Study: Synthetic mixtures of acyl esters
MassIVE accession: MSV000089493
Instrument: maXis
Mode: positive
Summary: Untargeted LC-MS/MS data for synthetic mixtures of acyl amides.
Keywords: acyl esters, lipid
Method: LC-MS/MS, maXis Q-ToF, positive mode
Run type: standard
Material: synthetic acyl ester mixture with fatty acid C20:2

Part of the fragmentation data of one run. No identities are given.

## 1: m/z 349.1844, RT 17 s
strong (>30%): 349.1838
medium (5-30%): 239.1250 269.1361 289.0751
weak (<5%): 146.9478 155.0649 177.0479 184.1099 233.1510 235.0959 237.1139 269.1039 270.1352 273.1040 289.1401 291.1165 329.1332 347.1911 347.2222 347.3025

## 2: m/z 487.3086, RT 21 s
strong (>30%): 355.2628
medium (5-30%): 213.1632 245.1530 337.2519 356.2661 373.2737

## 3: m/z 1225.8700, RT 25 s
strong (>30%): 355.2627 373.2737
medium (5-30%): 356.2671 374.2768 391.2846 799.5735 817.5834 818.5869

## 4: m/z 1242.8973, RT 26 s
strong (>30%): 355.2628 373.2740 426.3208 817.5833
medium (5-30%): 356.2654 374.2773 391.2860 427.3242 428.3265 431.2758 799.5718 818.5852 819.5892 834.6077 839.5643
weak (<5%): 375.2799 800.5722

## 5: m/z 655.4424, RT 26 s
strong (>30%): 355.2644 356.2664
medium (5-30%): 226.1813 245.1516 247.1553 249.1463 373.2740 374.2774
weak (<5%): 229.1454 357.2655 431.2729

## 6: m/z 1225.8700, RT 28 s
strong (>30%): 355.2625 373.2729
medium (5-30%): 356.2666 374.2763 391.2839 799.5730 817.5815 818.5859

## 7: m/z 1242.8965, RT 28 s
strong (>30%): 355.2625 373.2735 426.3213 817.5825
medium (5-30%): 356.2660 374.2780 391.2824 427.3245 428.3279 431.2763 799.5696 818.5855 819.5891 834.6117
weak (<5%): 392.2896 839.5632

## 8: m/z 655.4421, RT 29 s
strong (>30%): 355.2639 356.2672 373.2740
medium (5-30%): 226.1805 227.1838 229.1418 247.1552 249.1460 337.2545 374.2779 431.2717
weak (<5%): 245.1531 291.1096 357.2737 455.2306

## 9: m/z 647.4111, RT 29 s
strong (>30%): 239.1250 431.2766
medium (5-30%): 355.2632 432.2794
weak (<5%): 449.2871

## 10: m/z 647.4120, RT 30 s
strong (>30%): 431.2775
medium (5-30%): 239.1246 337.2513 355.2640 432.2805 449.2873
weak (<5%): 356.2644 433.2870

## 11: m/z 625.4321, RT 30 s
strong (>30%): 355.2625 622.0283
medium (5-30%): 337.2524 356.2656 373.2728 477.9896 540.0067 623.0333
weak (<5%): 374.2777

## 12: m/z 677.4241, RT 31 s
strong (>30%): 269.1358
medium (5-30%): 255.1583 270.1402 355.2634 356.2669 373.2760 431.2766

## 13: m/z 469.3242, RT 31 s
strong (>30%): 355.2633 356.2664
medium (5-30%): 213.1617 259.1686 261.1843 269.1372 291.1091 373.2693 465.2598
weak (<5%): 201.1633 227.1770 255.0856 273.0981 337.2508

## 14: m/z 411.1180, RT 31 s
strong (>30%): 273.0998 291.1093
medium (5-30%): 217.0756 255.0892 274.1082 275.0965 292.1128 333.0810 333.1130 351.1205 355.2653
weak (<5%): 207.0707 215.1191 237.0790 243.0654 274.0786 309.1161

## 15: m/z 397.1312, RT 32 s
strong (>30%): 257.1068 275.1167 319.1141
medium (5-30%): 150.9506 168.9619 185.0105 224.1278 227.0969 239.0926 245.1044 258.1178 259.0645 263.1237 276.1245 317.1262 321.1351 337.1259 337.1610

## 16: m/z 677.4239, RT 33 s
strong (>30%): 269.1358
medium (5-30%): 270.1399 355.2628 356.2672 373.2755 431.2765
weak (<5%): 255.1603

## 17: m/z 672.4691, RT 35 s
strong (>30%): 269.1367 355.2631 356.2680 373.2733 431.2758
medium (5-30%): 247.1563 261.1074 264.1696 265.1422 267.1582 277.1437 321.1267 337.2514 374.2794 391.2902 426.3192 427.3284 432.2835 449.2888 465.2524
weak (<5%): 221.1578 267.1197 273.1896

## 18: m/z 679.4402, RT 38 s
strong (>30%): 355.2635 373.2733
medium (5-30%): 237.1476 255.1593 269.1371 337.2520 356.2664 374.2796
weak (<5%): 357.2680 465.2558

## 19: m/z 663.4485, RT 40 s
strong (>30%): 237.1476 255.1587 355.2630
medium (5-30%): 163.1473 191.1420 209.1534 245.1533 253.1406 256.1610 337.2535 356.2657 373.2735 409.1822 427.1955 431.2763
weak (<5%): 238.1523 241.1945 301.1304 463.2183

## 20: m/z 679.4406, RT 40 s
strong (>30%): 355.2625 373.2733
medium (5-30%): 237.1539 255.1597 256.1648 269.1385 271.1467 317.1213 356.2658 374.2784 409.1772 447.2442 465.2497
weak (<5%): 432.2772

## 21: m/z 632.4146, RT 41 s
strong (>30%): 355.2633 431.2764
medium (5-30%): 209.1529 223.1296 277.1413 356.2650 373.2807 379.2419 432.2798 433.2872 449.2879 465.2556 579.3666 597.3767
weak (<5%): 375.2123

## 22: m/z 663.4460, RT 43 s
strong (>30%): 237.1474 255.1589 355.2633
medium (5-30%): 191.1419 209.1531 238.1493 245.1544 253.1428 256.1635 337.2484 356.2666 373.2766 409.1795 427.1924 431.2802 445.2061 465.2449
weak (<5%): 163.1482 192.1470 213.1647 301.1326 411.1991

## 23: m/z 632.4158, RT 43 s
strong (>30%): 355.2646 431.2777 432.2780
medium (5-30%): 209.1537 223.1301 277.1399 356.2662 375.2131 377.2283 449.2771 465.2473 579.3571 597.3755
weak (<5%): 221.1554 379.2484 433.2803 447.2426 466.2574 580.3630

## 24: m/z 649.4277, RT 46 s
strong (>30%): 355.2644 431.2776
medium (5-30%): 241.1404 242.1426 356.2657 373.2708 432.2800 433.2812 447.2454 449.2856 465.2519
weak (<5%): 337.2499 374.2795

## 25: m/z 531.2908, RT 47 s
strong (>30%): 277.1404
medium (5-30%): 278.1447 355.2638 447.2389 465.2489 466.2552
weak (<5%): 356.2644

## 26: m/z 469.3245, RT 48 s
strong (>30%): 355.2626 356.2658
medium (5-30%): 161.1302 199.1478 213.1610 227.1409 245.1532 277.1389 319.2458 337.2493 357.2671 373.2739 431.2765 447.2390 465.2452
weak (<5%): 145.1002 227.1785 374.2743

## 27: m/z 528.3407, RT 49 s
strong (>30%): 277.1410
medium (5-30%): 255.1572 278.1439 355.2628 447.2411 465.2517 466.2569
weak (<5%): 356.2653

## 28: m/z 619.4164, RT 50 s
strong (>30%): 355.2627 431.2769 477.9881 540.0063
medium (5-30%): 269.9298 277.1419 289.9398 331.9494 337.2568 351.9574 356.2668 367.2098 373.2760 393.9671 409.1772 413.9770 415.9702 426.1841 427.1914 432.2813 444.1922 445.2028 446.2094 455.9866 457.9809 463.2176 465.2551 475.9913 541.0139 541.2277 558.0162
weak (<5%): 274.9276 333.9443 373.9572 559.0224 602.0277

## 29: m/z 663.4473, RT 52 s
strong (>30%): 237.1479 255.1581 355.2621
medium (5-30%): 163.1471 191.1434 209.1526 256.1629 337.2488 356.2672 373.2730 409.1796 431.2767
weak (<5%): 173.1323 238.1533 277.1444

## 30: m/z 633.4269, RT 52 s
strong (>30%): 355.2631 431.2770 432.2791
medium (5-30%): 209.1541 356.2663 373.2733 433.2827 447.2404 449.2889 465.2526
weak (<5%): 223.1302 379.2446 466.2576 493.2606

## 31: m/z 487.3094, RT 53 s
strong (>30%): 355.2635
medium (5-30%): 213.1639 245.1534 356.2665 373.2741
weak (<5%): 159.1166 337.2528

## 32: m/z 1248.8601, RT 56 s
strong (>30%): 431.2772 839.5641
medium (5-30%): 355.2621 373.2741 374.2765 426.3207 427.3258 432.2809 449.2868 840.5685 841.5566
weak (<5%): 819.5898

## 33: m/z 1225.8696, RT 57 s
strong (>30%): 355.2633 373.2739
medium (5-30%): 356.2667 374.2777 391.2843 799.5729 817.5838 818.5864

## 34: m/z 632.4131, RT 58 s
strong (>30%): 355.2629 431.2768 432.2812 465.2528
medium (5-30%): 209.1528 337.2543 356.2669 373.2724 447.2435 449.2848 466.2559
weak (<5%): 319.2426 429.2332 433.2851 483.2641

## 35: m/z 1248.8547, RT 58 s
strong (>30%): 431.2771 432.2800 839.5640
medium (5-30%): 355.2630 373.2737 374.2770 426.3230 427.3251 449.2883 840.5663 841.5572

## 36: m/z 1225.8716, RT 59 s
strong (>30%): 355.2631 373.2735
medium (5-30%): 356.2668 374.2772 391.2848 799.5729 817.5812 818.5862

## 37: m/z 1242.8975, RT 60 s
strong (>30%): 355.2626 373.2733 426.3217 431.2774 817.5847
medium (5-30%): 356.2648 374.2761 391.2823 427.3231 428.3294 432.2803 799.5749 818.5858 819.5916 839.5677
weak (<5%): 834.6128

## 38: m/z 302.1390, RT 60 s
strong (>30%): 240.2313 241.2347
medium (5-30%): 146.9970 165.0094 183.1748
weak (<5%): 151.0710 151.9598

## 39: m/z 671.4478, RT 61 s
strong (>30%): 263.1615 431.2769
medium (5-30%): 264.1659 301.1624 355.2605 356.2675 373.2760 383.2103 397.2602 432.2798 449.2831 619.4008 637.4012

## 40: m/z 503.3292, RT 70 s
strong (>30%): 263.1609
medium (5-30%): 245.1162 261.1477 264.1645 267.1250 279.1500 281.1599 283.1253 285.1523 297.1382 299.1733 300.1704 301.1334 301.1664 304.1628 315.1448
weak (<5%): 243.1425 275.1192 277.1461 316.1500 429.2882 467.2899
